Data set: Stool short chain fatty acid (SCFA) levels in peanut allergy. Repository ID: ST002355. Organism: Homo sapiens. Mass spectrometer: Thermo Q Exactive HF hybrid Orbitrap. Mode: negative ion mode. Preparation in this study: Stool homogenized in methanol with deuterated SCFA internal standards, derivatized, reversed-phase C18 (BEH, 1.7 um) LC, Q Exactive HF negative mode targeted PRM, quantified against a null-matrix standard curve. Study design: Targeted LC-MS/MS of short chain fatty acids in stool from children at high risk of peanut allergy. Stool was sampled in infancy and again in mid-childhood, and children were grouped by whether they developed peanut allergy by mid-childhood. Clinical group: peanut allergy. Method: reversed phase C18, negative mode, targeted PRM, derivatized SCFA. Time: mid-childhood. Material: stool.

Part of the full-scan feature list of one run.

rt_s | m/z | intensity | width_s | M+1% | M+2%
641 | 366.875 | 3.7e3 | 13 | - | -
641 | 380.995 | 1.4e4 | 3 | - | -
641 | 352.092 | 8.7e3 | 3 | - | -
641 | 339.182 | 4.2e3 | 3 | - | -
641 | 392.870 | 3.7e3 | 3 | - | -
642 | 183.913 | 4.3e3 | 7 | - | -
642 | 174.915 | 4.1e3 | 2 | - | -
642 | 395.179 | 3.8e3 | 3 | - | -
642 | 196.947 | 1.3e4 | 27 | - | -
642 | 235.991 | 9.3e3 | 10 | - | -
642 | 293.180 | 5.6e3 | 25 | - | -
642 | 375.182 | 4.8e3 | 4 | - | -
642 | 447.144 | 4.6e3 | 14 | - | -
642 | 265.181 | 5.1e3 | 3 | - | -
642 | 257.857 | 4.0e3 | 14 | - | -
642 | 228.960 | 4.0e3 | 5 | - | -
642 | 175.887 | 3.7e3 | 9 | - | -
642 | 186.934 | 3.7e3 | 5 | - | -
643 | 182.988 | 4.7e3 | 35 | - | -
643 | 414.151 | 4.3e3 | 4 | - | -
643 | 325.290 | 1.0e4 | 8 | - | -
643 | 218.854 | 6.1e3 | 37 | - | -
643 | 314.851 | 4.6e3 | 11 | - | -
643 | 382.862 | 4.4e3 | 25 | - | -
643 | 184.895 | 4.3e3 | 61 | - | -
643 | 213.918 | 3.7e3 | 5 | - | -
643 | 157.872 | 5.2e3 | 3 | - | -
643 | 334.881 | 4.0e3 | 11 | - | -
643 | 207.102 | 1.6e4 | 5 | - | -
643 | 319.080 | 3.9e3 | 6 | - | -
644 | 252.096 | 4.8e3 | 4 | - | -
644 | 211.914 | 4.3e3 | 3 | - | -
644 | 454.850 | 4.0e3 | 5 | - | -
644 | 166.926 | 3.8e3 | 2 | - | -
644 | 165.894 | 3.7e3 | 5 | - | -
644 | 152.022 | 5.1e3 | 3 | - | -
644 | 454.149 | 4.2e3 | 3 | - | -
645 | 410.861 | 5.7e3 | 52 | - | -
645 | 322.066 | 1.5e4 | 3 | - | -
645 | 255.151 | 1.4e4 | 3 | - | -
